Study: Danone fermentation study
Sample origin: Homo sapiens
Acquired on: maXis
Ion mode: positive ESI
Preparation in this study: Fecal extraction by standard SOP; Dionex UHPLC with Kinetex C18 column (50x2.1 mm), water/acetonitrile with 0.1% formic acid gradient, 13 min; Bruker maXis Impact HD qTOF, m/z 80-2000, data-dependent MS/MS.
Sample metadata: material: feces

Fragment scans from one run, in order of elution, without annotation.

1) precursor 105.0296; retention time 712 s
105.032 | 1.00; 94.935 | 0.10
95.046 | 0.07

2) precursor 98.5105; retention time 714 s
87.002 | 1.00; 96.008 | 1.00
80.972 | 0.62; 81.959 | 0.50
90.945 | 0.47

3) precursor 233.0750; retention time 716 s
233.077 | 1.00; 105.034 | 0.13
209.072 | 0.09; 215.022 | 0.07
211.934 | 0.06; 227.963 | 0.04
196.991 | 0.04; 197.929 | 0.04
149.064 | 0.03; 210.929 | 0.03
170.912 | 0.03; 227.018 | 0.03
193.923 | 0.03; 105.013 | 0.02

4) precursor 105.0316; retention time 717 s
105.033 | 1.00; 77.038 | 0.23
95.050 | 0.12

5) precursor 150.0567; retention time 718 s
105.032 | 1.00; 106.042 | 0.14
148.076 | 0.08; 140.953 | 0.08
130.083 | 0.06; 126.973 | 0.06

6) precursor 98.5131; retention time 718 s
87.003 | 1.00; 96.011 | 0.63

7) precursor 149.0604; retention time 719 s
149.058 | 1.00; 105.031 | 0.24
104.007 | 0.01; 105.957 | 0.01
122.008 | 0.01; 77.037 | 0.01
131.924 | 0.01

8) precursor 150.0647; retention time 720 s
105.033 | 1.00; 150.063 | 0.33
106.032 | 0.07; 77.039 | 0.06
140.953 | 0.04; 104.998 | 0.04
95.046 | 0.03; 132.001 | 0.03
146.025 | 0.03

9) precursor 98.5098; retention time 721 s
87.004 | 1.00; 96.008 | 0.60
97.005 | 0.15; 79.016 | 0.12
80.974 | 0.10

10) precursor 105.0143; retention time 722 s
77.038 | 1.00; 95.048 | 0.83

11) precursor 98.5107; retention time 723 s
96.009 | 1.00; 87.003 | 0.86

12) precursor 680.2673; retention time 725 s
365.135 | 1.00; 337.103 | 0.53
366.140 | 0.27; 367.142 | 0.07
365.079 | 0.06; 163.081 | 0.06
338.098 | 0.06; 435.002 | 0.05
591.715 | 0.04; 540.761 | 0.04
540.432 | 0.04; 471.726 | 0.03
638.849 | 0.03; 665.637 | 0.03

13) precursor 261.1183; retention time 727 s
207.135 | 1.00; 199.920 | 0.90
167.081 | 0.86; 239.889 | 0.83
177.929 | 0.72; 258.928 | 0.69
223.135 | 0.62; 195.961 | 0.59
195.984 | 0.55; 236.002 | 0.55

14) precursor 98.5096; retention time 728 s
96.008 | 1.00; 87.005 | 0.70
74.951 | 0.25; 90.947 | 0.16

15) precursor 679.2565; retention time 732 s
365.134 | 1.00; 337.105 | 0.44
366.138 | 0.23; 367.137 | 0.07
486.666 | 0.05; 163.080 | 0.04
337.027 | 0.04; 269.230 | 0.03
357.803 | 0.03; 616.920 | 0.03
254.227 | 0.02; 676.961 | 0.02
430.972 | 0.02; 484.773 | 0.02

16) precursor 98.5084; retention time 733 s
96.008 | 1.00; 87.003 | 0.74
88.022 | 0.23; 95.013 | 0.16
80.972 | 0.11

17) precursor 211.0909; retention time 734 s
149.058 | 1.00; 105.031 | 0.34
150.062 | 0.09; 206.936 | 0.05
204.973 | 0.05; 193.129 | 0.04
186.952 | 0.04; 129.984 | 0.03
95.048 | 0.03; 188.928 | 0.03
148.997 | 0.03; 170.916 | 0.03
193.923 | 0.03

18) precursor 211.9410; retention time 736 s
149.058 | 1.00; 105.033 | 0.40
150.064 | 0.11; 106.037 | 0.05
195.111 | 0.05; 117.972 | 0.04
195.969 | 0.03; 81.066 | 0.03
207.050 | 0.03; 190.989 | 0.03
193.933 | 0.03; 149.939 | 0.03
143.992 | 0.02; 160.980 | 0.02

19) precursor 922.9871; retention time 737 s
789.990 | 1.00; 677.976 | 0.93
565.964 | 0.38; 321.930 | 0.38
247.932 | 0.35; 790.992 | 0.22
319.935 | 0.20; 229.922 | 0.19
433.944 | 0.16; 545.953 | 0.15
245.937 | 0.13; 657.969 | 0.13
453.946 | 0.11; 291.939 | 0.10

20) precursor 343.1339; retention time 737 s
163.075 | 1.00; 105.032 | 0.27
164.080 | 0.19; 149.061 | 0.05
165.079 | 0.03; 300.883 | 0.03
321.062 | 0.02; 163.009 | 0.02
202.996 | 0.02; 302.001 | 0.02
300.987 | 0.02; 317.858 | 0.02
95.047 | 0.02; 267.267 | 0.02

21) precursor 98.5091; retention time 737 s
96.008 | 1.00; 87.003 | 0.52
86.963 | 0.13; 77.999 | 0.07

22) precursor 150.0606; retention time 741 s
105.032 | 1.00; 150.062 | 0.44
106.036 | 0.09; 123.120 | 0.06
122.022 | 0.05; 77.021 | 0.05
95.048 | 0.04

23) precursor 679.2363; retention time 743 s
365.135 | 1.00; 337.106 | 0.54
366.138 | 0.23; 338.110 | 0.17
365.090 | 0.10; 149.060 | 0.05
367.135 | 0.04; 563.648 | 0.03
474.685 | 0.03; 362.841 | 0.03
337.053 | 0.03; 217.013 | 0.03
367.936 | 0.03; 478.161 | 0.03

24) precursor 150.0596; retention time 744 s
105.033 | 1.00; 150.061 | 0.70
106.030 | 0.11; 89.056 | 0.10
137.040 | 0.10; 139.982 | 0.09
113.057 | 0.09; 102.943 | 0.07
131.986 | 0.06; 105.067 | 0.05

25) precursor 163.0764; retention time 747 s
163.075 | 1.00; 105.032 | 0.94
100.960 | 0.12; 103.050 | 0.10
117.067 | 0.07; 115.960 | 0.06
102.874 | 0.05

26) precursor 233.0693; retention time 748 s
209.068 | 1.00; 188.921 | 0.44
215.023 | 0.42; 211.941 | 0.41
105.030 | 0.38; 86.103 | 0.28
136.929 | 0.28; 172.084 | 0.26
102.968 | 0.24; 169.122 | 0.24
170.918 | 0.24; 162.966 | 0.21

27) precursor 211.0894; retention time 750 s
149.059 | 1.00; 105.033 | 0.26
150.065 | 0.13; 188.928 | 0.10
149.034 | 0.09; 135.050 | 0.05
167.018 | 0.04; 194.934 | 0.04
163.021 | 0.04; 95.048 | 0.04
183.158 | 0.03; 106.036 | 0.03
158.900 | 0.03; 193.923 | 0.03

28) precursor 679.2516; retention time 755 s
365.134 | 1.00; 337.103 | 0.30
338.111 | 0.23; 366.137 | 0.11
337.061 | 0.06; 164.937 | 0.05
651.026 | 0.04; 396.790 | 0.04
365.225 | 0.03; 283.020 | 0.03
479.827 | 0.03; 482.499 | 0.03
367.143 | 0.03; 347.936 | 0.03

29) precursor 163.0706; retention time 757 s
163.073 | 1.00; 105.032 | 0.41
137.953 | 0.09; 134.952 | 0.07
127.971 | 0.05; 139.982 | 0.05
119.975 | 0.04

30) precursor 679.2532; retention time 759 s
365.135 | 1.00; 337.104 | 0.65
366.135 | 0.17; 163.073 | 0.07
624.574 | 0.06; 338.108 | 0.05
304.024 | 0.05; 294.168 | 0.04
332.960 | 0.04; 356.904 | 0.04
366.092 | 0.04; 471.756 | 0.04
328.024 | 0.03; 509.957 | 0.03

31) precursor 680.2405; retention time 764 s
365.136 | 1.00; 337.102 | 0.48
366.140 | 0.22; 338.106 | 0.08
373.080 | 0.04; 337.345 | 0.03
502.425 | 0.03; 605.162 | 0.03
365.033 | 0.03; 541.670 | 0.02
445.097 | 0.02; 463.723 | 0.02
592.961 | 0.02; 269.050 | 0.02

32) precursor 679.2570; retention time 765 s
365.133 | 1.00; 337.102 | 0.57
366.141 | 0.28; 338.110 | 0.10
561.533 | 0.05; 337.048 | 0.05
605.830 | 0.04; 602.282 | 0.04
393.204 | 0.03; 646.836 | 0.03
220.025 | 0.03; 336.998 | 0.03
591.898 | 0.03; 637.355 | 0.03

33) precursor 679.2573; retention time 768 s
365.133 | 1.00; 337.102 | 0.58
366.140 | 0.20; 365.092 | 0.12
338.106 | 0.08; 337.053 | 0.07
200.770 | 0.07; 552.724 | 0.06
375.872 | 0.06; 219.151 | 0.05
364.913 | 0.05; 547.778 | 0.05
366.100 | 0.05; 563.348 | 0.04

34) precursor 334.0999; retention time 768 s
149.059 | 1.00; 105.031 | 0.16
150.062 | 0.13; 334.098 | 0.08
149.028 | 0.04; 166.944 | 0.02
285.065 | 0.02; 285.889 | 0.02
89.058 | 0.02; 289.871 | 0.02
105.053 | 0.02; 250.942 | 0.02
296.877 | 0.02; 301.058 | 0.02

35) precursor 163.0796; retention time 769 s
105.031 | 1.00; 139.980 | 0.13
148.020 | 0.12; 91.054 | 0.10
116.968 | 0.09; 143.995 | 0.09
117.979 | 0.08; 152.969 | 0.07
127.972 | 0.07

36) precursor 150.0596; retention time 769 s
105.033 | 1.00; 150.061 | 0.52
77.034 | 0.06; 135.120 | 0.06
122.016 | 0.05; 118.981 | 0.05
140.956 | 0.04

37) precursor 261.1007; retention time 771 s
152.929 | 1.00; 209.157 | 0.97
237.038 | 0.88; 160.913 | 0.65
203.090 | 0.62; 237.952 | 0.60
201.118 | 0.47

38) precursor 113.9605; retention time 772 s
113.962 | 1.00; 90.946 | 0.67
100.942 | 0.24; 108.958 | 0.23
92.951 | 0.04

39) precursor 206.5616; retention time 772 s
105.032 | 1.00; 179.005 | 0.24
195.051 | 0.20; 150.983 | 0.16
187.010 | 0.10; 77.037 | 0.09
191.113 | 0.09; 197.011 | 0.09
106.036 | 0.09; 132.972 | 0.09
166.954 | 0.08; 130.073 | 0.07
184.926 | 0.07; 149.915 | 0.06

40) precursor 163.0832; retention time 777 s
105.032 | 1.00; 100.989 | 0.16
159.971 | 0.16; 106.022 | 0.14
142.985 | 0.13; 160.987 | 0.13
84.957 | 0.11; 128.963 | 0.11
118.940 | 0.10; 152.059 | 0.10

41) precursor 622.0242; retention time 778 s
476.000 | 1.00; 254.925 | 0.88
574.728 | 0.88; 391.969 | 0.82
517.177 | 0.78; 494.018 | 0.69
270.938 | 0.61; 285.026 | 0.59
510.330 | 0.59; 395.962 | 0.57
557.712 | 0.57; 585.343 | 0.57
182.968 | 0.53; 378.454 | 0.53

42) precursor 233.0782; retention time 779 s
233.079 | 1.00; 105.032 | 0.17
209.065 | 0.11; 215.023 | 0.07
163.070 | 0.05; 170.912 | 0.05
196.211 | 0.05; 174.903 | 0.04
109.096 | 0.03; 105.069 | 0.03
162.988 | 0.03; 219.009 | 0.03
193.044 | 0.03; 230.998 | 0.03

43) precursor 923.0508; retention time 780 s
789.989 | 1.00; 677.972 | 0.53
321.928 | 0.28; 247.932 | 0.24
565.960 | 0.24; 453.949 | 0.24
790.999 | 0.19; 545.957 | 0.16
319.932 | 0.14; 229.921 | 0.12
657.968 | 0.11; 339.935 | 0.11
245.943 | 0.11; 341.936 | 0.10
